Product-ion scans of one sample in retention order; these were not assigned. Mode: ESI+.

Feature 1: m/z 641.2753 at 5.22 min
143.0811=152
145.1021=82
147.0679=75
149.1302=88
152.1541=98
158.0998=82
173.1356=82
179.1393=82
199.1506=342
227.1746=80
253.1788=72
257.1305=82
259.1688=124
266.0570=88
274.2989=118
283.2562=100
284.1878=124
323.2546=155
341.1746=103
343.1329=106
387.1877=88
401.1997=162
459.2607=129
461.2164=80
519.2735=75
520.5344=75
521.2745=95
522.2400=111
565.3258=77
579.2844=124
581.2586=533
582.2447=111
638.2991=106
639.2480=160
639.2946=376
641.2762=999

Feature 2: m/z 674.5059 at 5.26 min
117.0886=340
131.0693=460
133.0894=283
135.0844=220
141.0678=184
172.1454=177
175.1303=496
177.1439=276
233.1669=397
251.0769=227
273.2579=184
331.2112=184
334.1658=205
339.2240=177
343.1242=213
353.2139=227
357.1111=184
357.1440=376
358.1482=376
359.1414=340
365.2647=220
380.1658=220
408.3109=255
414.7792=276
495.2614=184
543.8043=262
553.8807=184
567.2785=220
591.3289=191
599.3184=220
605.7806=290
655.3992=177
657.4975=595
659.7367=177
671.4047=213
674.5104=999

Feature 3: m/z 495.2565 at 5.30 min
87.0434=103
106.0777=85
111.0803=80
119.0858=178
133.1027=57
147.1204=100
149.1322=105
175.1504=168
176.1509=88
197.1585=70
198.1595=59
201.8123=63
235.1716=162
295.2162=103
296.1931=94
315.1932=99
317.1697=62
318.1713=74
355.2142=175
373.1929=77
374.0093=54
375.2113=100
376.2185=60
377.1893=178
415.2335=162
416.2342=94
433.2204=73
435.2388=171
437.2073=70
437.2376=59
438.2240=116
446.1536=108
483.7591=66
493.1837=74
493.2365=117
495.2597=999

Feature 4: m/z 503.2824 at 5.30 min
84.0780=74
89.0576=63
95.0826=78
97.1024=78
122.1041=63
163.1499=50
168.0729=41
185.0064=45
199.1377=80
215.1474=87
216.0876=50
246.9834=63
247.1706=67
319.2185=39
326.9885=87
331.1972=50
353.2323=50
367.2059=45
383.2064=43
399.2262=48
404.9191=43
405.1567=37
411.2849=41
414.1126=71
429.2437=69
433.1513=45
440.1346=52
447.2326=50
457.2787=180
458.2913=52
462.1221=43
487.7924=67
501.1003=37
501.2120=67
501.3001=112
503.2793=999

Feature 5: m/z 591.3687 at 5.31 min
121.0632=88
136.1174=65
146.1121=70
159.0760=65
185.1205=73
227.1293=80
227.2034=80
259.2068=60
259.9831=75
275.2005=103
289.2168=63
295.2258=68
309.2104=63
315.1867=100
339.7094=78
350.1989=63
351.2318=78
357.1564=70
375.2035=60
378.6732=75
411.2451=58
458.9802=65
469.9872=80
471.2514=58
515.2974=60
545.3622=70
552.9984=58
557.2001=80
561.7046=60
569.0464=75
571.3632=65
576.2846=58
588.3662=65
589.2032=80
589.3412=178
591.3685=999

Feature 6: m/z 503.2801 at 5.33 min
102.0674=46
109.0625=41
117.0695=40
131.0862=98
132.9996=43
145.1055=94
163.0181=41
168.0607=45
169.1005=98
171.1345=37
188.1501=41
204.1403=38
233.1336=48
248.1750=117
255.1036=45
256.0739=43
267.0912=38
295.2299=49
306.1696=46
309.2285=37
355.7993=71
357.1939=43
369.2156=54
417.1644=48
427.2072=46
440.1906=43
456.1960=37
456.8039=49
457.2738=103
458.1693=110
458.2455=37
460.2878=46
477.1409=41
480.0928=41
501.3025=61
503.2813=999

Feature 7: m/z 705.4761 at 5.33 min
111.0806=61
117.0577=70
131.0836=63
149.1373=61
167.0478=63
175.1460=116
177.1139=65
211.1510=59
215.1846=70
245.1671=59
251.1291=74
252.0137=63
253.2172=74
288.1501=89
313.2219=82
339.2650=85
350.8970=78
355.2608=177
357.1418=76
357.2340=82
357.2787=999
358.1485=101
358.2841=387
373.2780=230
375.2726=93
376.2775=70
389.1512=59
409.1710=65
423.1812=148
426.7839=70
464.2797=63
595.3979=68
628.2570=63
649.2997=76
703.3879=61
703.4286=74

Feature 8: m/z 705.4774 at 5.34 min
89.0597=42
119.0859=47
133.0876=115
159.1122=66
163.1487=68
189.1665=61
190.1216=57
191.1050=43
193.1251=46
221.1551=47
227.1741=71
229.1933=43
247.1714=125
255.1546=54
313.9505=48
315.2292=46
323.2607=44
339.2649=112
355.2607=120
357.1565=72
357.2288=100
357.2786=999
358.2816=173
359.2787=44
373.2779=65
374.2745=65
375.2788=43
405.1682=71
415.2894=69
423.1694=55
445.1118=43
447.2786=44
507.2630=44
643.8466=57
699.3281=54
702.4204=83

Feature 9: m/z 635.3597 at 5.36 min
105.0709=99
117.0761=108
121.1025=166
128.0604=91
133.0892=99
135.0756=129
143.0864=289
159.0842=82
199.1482=202
201.1230=199
213.1651=88
228.2020=88
237.0968=91
253.1644=82
257.1735=129
269.2083=146
277.2040=82
317.2233=99
325.2621=129
331.2058=82
345.2075=120
371.7282=99
400.2200=85
497.2777=219
498.2713=120
499.2575=82
511.7930=93
519.2548=196
557.2910=181
559.2730=251
560.2872=82
579.2804=137
632.3666=105
632.4201=82
633.3683=263
635.3669=999

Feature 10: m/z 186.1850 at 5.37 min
128.9398=93
162.0030=84
186.1889=999

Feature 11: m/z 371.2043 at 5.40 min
109.0967=25
116.9804=20
145.0893=27
147.0445=32
157.1035=26
159.1143=19
194.1606=24
197.1330=24
199.1469=16
207.1193=38
227.1330=35
227.1897=32
229.0854=33
235.1459=16
239.9920=26
256.1652=21
257.1942=24
261.1837=18
292.2120=20
298.1253=26
303.2332=19
313.2254=20
326.9974=27
337.2556=45
338.2552=15
346.2179=50
347.2063=16
355.2629=22
356.0660=29
367.0767=24
369.1365=16
369.2219=17
371.2035=999

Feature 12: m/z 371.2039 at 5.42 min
97.0659=24
117.0726=16
131.0728=25
149.1292=21
159.0071=23
215.0514=19
262.7319=42
267.9492=21
268.2607=18
280.2580=22
285.2313=44
298.1279=24
305.0919=31
328.2047=41
329.2120=30
336.9352=19
337.2549=15
338.2658=34
345.2049=20
346.2023=39
355.2628=42
364.7024=23
367.9945=17
368.1837=22
369.1477=20
371.2022=999

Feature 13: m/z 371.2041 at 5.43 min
111.0456=41
123.0819=42
129.0690=32
163.0903=22
211.0688=22
237.1558=28
251.1864=35
265.9856=30
310.1883=30
327.2063=23
330.2092=23
341.1406=40
345.2004=20
346.2033=25
347.1999=28
371.2043=999

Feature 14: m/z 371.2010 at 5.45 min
83.0463=51
105.0462=66
107.0467=45
138.9894=44
177.1601=45
250.1923=31
267.1345=44
271.9290=59
290.9962=42
302.3359=37
310.1865=52
332.9846=38
346.1740=31
351.2417=42
352.2873=33
353.2159=37
369.1462=49
371.2047=999

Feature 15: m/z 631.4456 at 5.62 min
89.0593=52
133.0856=71
199.1693=999
200.1727=137
613.4171=114
614.4149=35
631.4445=146

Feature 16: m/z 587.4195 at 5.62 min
89.0587=61
133.0848=46
199.1689=999
200.1723=124
569.3897=139
570.3934=48
587.4157=94

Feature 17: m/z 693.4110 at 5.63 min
101.0571=23
131.0671=14
133.0851=29
199.1698=60
200.1753=17
214.2532=15
221.1313=20
237.1054=19
273.1613=14
319.1289=13
322.2465=13
339.0791=21
346.2389=18
350.1783=28
364.1942=14
368.2017=31
369.1893=15
371.1664=167
385.1776=16
397.2321=14
439.9289=16
473.2768=33
496.2343=14
498.2300=21
520.7845=17
564.9662=15
566.0232=20
584.3450=15
596.2885=14
635.3950=93
689.4454=19
690.4513=34
690.7121=15
691.3514=41
691.4719=20
693.4034=999

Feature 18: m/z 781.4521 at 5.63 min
133.0886=36
137.1005=50
165.1276=27
170.0862=32
199.1659=90
200.1782=76
220.0031=30
353.1988=35
371.1660=42
371.2205=36
383.1565=48
389.2026=34
401.1753=35
411.0165=32
437.2364=28
455.2988=37
495.2368=35
499.3244=29
524.2415=33
528.1852=32
545.2477=29
566.3125=34
569.3214=30
605.3040=32
610.8139=44
613.9832=32
659.3510=32
723.4468=47
727.9256=32
737.3324=29
752.3475=30
761.6542=37
777.4865=91
777.5389=28
779.5112=115
781.4537=999

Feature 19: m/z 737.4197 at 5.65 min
81.0345=128
124.0845=128
133.0888=261
157.1021=138
177.1051=128
187.1360=128
199.1303=231
199.1654=138
201.1715=177
273.2007=118
280.1875=162
281.2317=133
285.8518=236
347.2485=138
368.2046=118
371.1736=463
385.1847=133
416.2852=182
419.1884=187
419.2484=123
449.2468=123
463.3191=162
559.3107=187
588.2464=138
679.3525=226
679.4205=369
680.4207=167
683.3990=177
696.8938=128
707.4694=123
716.4971=128
733.4735=143
734.4800=374
735.4224=458
735.4926=999
735.6878=123

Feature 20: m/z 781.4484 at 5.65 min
84.0451=50
135.1142=48
161.1181=46
171.1419=50
175.1138=105
177.0635=65
199.1665=105
201.1060=63
211.0188=54
235.0256=50
240.1002=46
244.2929=65
258.1734=52
270.8563=78
313.2464=48
329.1532=48
373.1613=50
419.1563=65
429.1207=48
453.0486=46
453.2135=52
458.2461=52
503.3192=50
565.2485=48
589.1558=63
662.6778=57
689.1992=63
723.3603=55
723.4516=157
757.4930=85
760.3550=61
761.8298=63
773.7323=70
777.5089=109
778.4997=63
781.4601=999

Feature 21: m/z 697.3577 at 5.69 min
83.0841=73
89.0570=60
102.0686=82
133.0883=71
146.0939=95
173.0975=73
177.1122=66
199.1208=80
201.1255=128
205.0707=71
210.1109=73
215.0896=71
251.0857=60
265.1226=62
275.0970=66
284.1121=64
311.0662=75
312.2823=62
317.2412=84
345.2068=71
349.1833=66
351.2791=60
367.2413=84
371.1227=82
371.1609=999
372.1656=323
373.1554=115
389.1776=108
409.2432=86
501.2819=73
538.8106=64
577.2857=60
693.4052=117
694.3928=135
694.9333=73
695.4196=104

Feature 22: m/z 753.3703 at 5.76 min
129.0743=93
133.0864=85
147.1201=98
148.1283=95
173.1336=90
189.1357=103
251.1830=90
277.1050=85
291.1824=88
293.2373=98
359.1241=101
363.9509=103
373.2102=95
374.2509=93
393.2372=126
395.2010=85
405.9097=88
453.2562=108
454.2686=155
513.2928=147
552.3290=139
573.3014=186
575.2765=101
613.0359=90
616.8511=126
630.8671=121
635.3097=150
673.3488=243
693.3356=351
695.3113=230
709.9982=90
735.0461=108
750.4548=85
751.3950=199
751.4470=139
753.3724=999

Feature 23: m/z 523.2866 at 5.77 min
81.0724=83
91.0522=81
94.0692=110
107.0864=78
135.1146=195
137.1303=98
147.1150=193
148.1211=83
161.1312=274
169.1160=83
175.0980=76
175.1512=178
183.1369=81
203.1806=476
223.1335=81
264.2437=78
323.2284=98
343.2193=213
345.2041=200
383.2486=88
384.2393=81
403.2107=139
403.2443=181
405.2332=132
405.2614=159
443.2660=125
444.2508=90
461.2505=137
463.2692=442
465.2564=217
466.2458=93
476.0907=137
478.0069=88
499.9765=81
521.2869=100
523.2910=999

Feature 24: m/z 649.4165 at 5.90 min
87.0454=56
95.0471=70
102.0682=77
107.0674=56
117.0678=52
132.0853=52
159.1181=56
166.0883=64
173.1311=52
175.0566=52
177.0820=83
177.1110=60
189.0875=54
207.1150=56
221.1124=56
227.1915=89
231.0908=52
243.1478=64
271.2134=52
316.7004=79
352.2081=58
378.8194=73
393.2981=58
401.2821=54
431.3214=64
442.2859=77
466.2233=70
513.3371=79
526.3035=58
569.3785=102
580.3547=73
598.4006=60
622.3910=91
646.3828=108
647.4314=228
649.4143=999

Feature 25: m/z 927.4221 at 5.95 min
131.0872=93
143.0831=96
184.9462=90
185.1351=96
197.1313=145
199.1404=99
205.1422=90
236.1654=99
248.1499=153
250.1678=90
251.0768=85
309.1830=88
320.1055=107
365.2789=107
366.2484=120
373.2493=88
505.2995=99
587.9877=93
660.3934=112
684.8330=90
747.3693=134
805.3654=172
806.4189=200
826.5586=126
841.3806=99
847.5868=134
865.4126=148
866.4553=96
867.4115=400
885.1160=93
923.4630=167
924.0112=118
924.5316=115
924.5861=178
925.4416=515
927.4216=999

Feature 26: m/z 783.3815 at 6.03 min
165.1050=130
199.0975=100
199.1448=238
199.1693=122
210.1300=135
281.2360=159
385.1794=170
395.3461=97
423.2486=232
439.2883=116
476.2721=111
481.2965=211
483.2617=122
483.3188=138
541.3072=122
542.3056=167
543.2863=111
544.3005=103
601.3337=238
603.3175=154
648.4553=113
661.3678=170
663.3318=297
669.0549=127
721.3777=351
722.3755=138
723.3547=378
741.3558=224
777.3723=111
779.3846=203
779.5042=146
780.4256=143
780.4839=100
781.4002=878
781.5231=122
783.3820=999

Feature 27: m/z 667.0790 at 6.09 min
87.0420=227
89.0597=868
102.0633=163
117.0955=201
121.0627=303
124.0798=236
131.0688=236
133.0851=999
144.0767=278
146.0943=230
147.0797=227
155.0989=239
167.1080=175
177.1137=932
183.0957=175
199.1241=252
221.1388=246
227.2001=236
239.1523=239
243.1523=434
247.2047=450
265.1659=227
283.1681=172
291.2380=268
407.2021=364
443.9058=169
451.2346=326
490.2617=166
495.2582=191
496.2670=316
640.4874=172
659.7367=220
660.0814=329
661.7569=207
665.4167=610
667.0750=472

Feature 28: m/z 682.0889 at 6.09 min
85.1007=165
87.0451=273
89.0606=999
102.0741=152
127.1466=175
133.0844=496
146.0947=129
177.1125=603
209.1222=138
210.1131=204
247.2101=213
254.1425=127
265.1640=234
291.2352=259
309.1855=186
333.2160=140
336.2610=121
375.2192=154
407.2012=211
451.2292=136
496.2561=136
521.6714=121
674.7589=127
675.0941=165
676.4237=181
678.4200=309
679.4200=428
679.4803=123
680.0977=442
680.4282=444
682.0853=957

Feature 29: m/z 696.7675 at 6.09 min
87.0424=140
89.0606=498
133.0849=622
134.0881=175
157.0976=125
159.1136=214
166.0869=162
177.1139=285
185.1328=164
218.1230=129
221.1361=248
243.1193=188
247.2097=162
254.1448=149
255.2121=313
273.2238=224
291.2312=196
292.2415=190
315.2291=145
396.2532=157
397.2322=166
407.2046=134
457.2551=337
515.3042=168
517.2755=278
577.2997=438
578.3003=216
635.3391=149
637.3242=999
638.3270=378
689.4442=192
691.0861=136
693.8093=173
694.7790=179
695.1186=520
696.7617=360

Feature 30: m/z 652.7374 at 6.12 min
87.0438=313
89.0583=710
121.0645=184
127.1458=96
133.0848=844
144.0752=197
166.0882=251
177.1132=467
210.1173=134
221.1365=207
222.1413=105
227.2031=193
243.1530=112
247.2045=380
271.1627=112
291.2310=178
309.1643=98
311.6987=103
333.2202=102
451.2376=168
452.2288=160
495.2547=296
645.0742=141
645.7383=121
647.0607=102
649.4218=119
650.3969=111
650.7441=487
651.0818=390
652.7352=999

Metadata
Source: Homo sapiens
Mass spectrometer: maXis
Study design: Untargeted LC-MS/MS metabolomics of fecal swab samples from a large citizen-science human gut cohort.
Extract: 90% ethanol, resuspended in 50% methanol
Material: feces
Clinical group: healthy
Data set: AmericanGut3K dataset
Tags: Fecal
MassIVE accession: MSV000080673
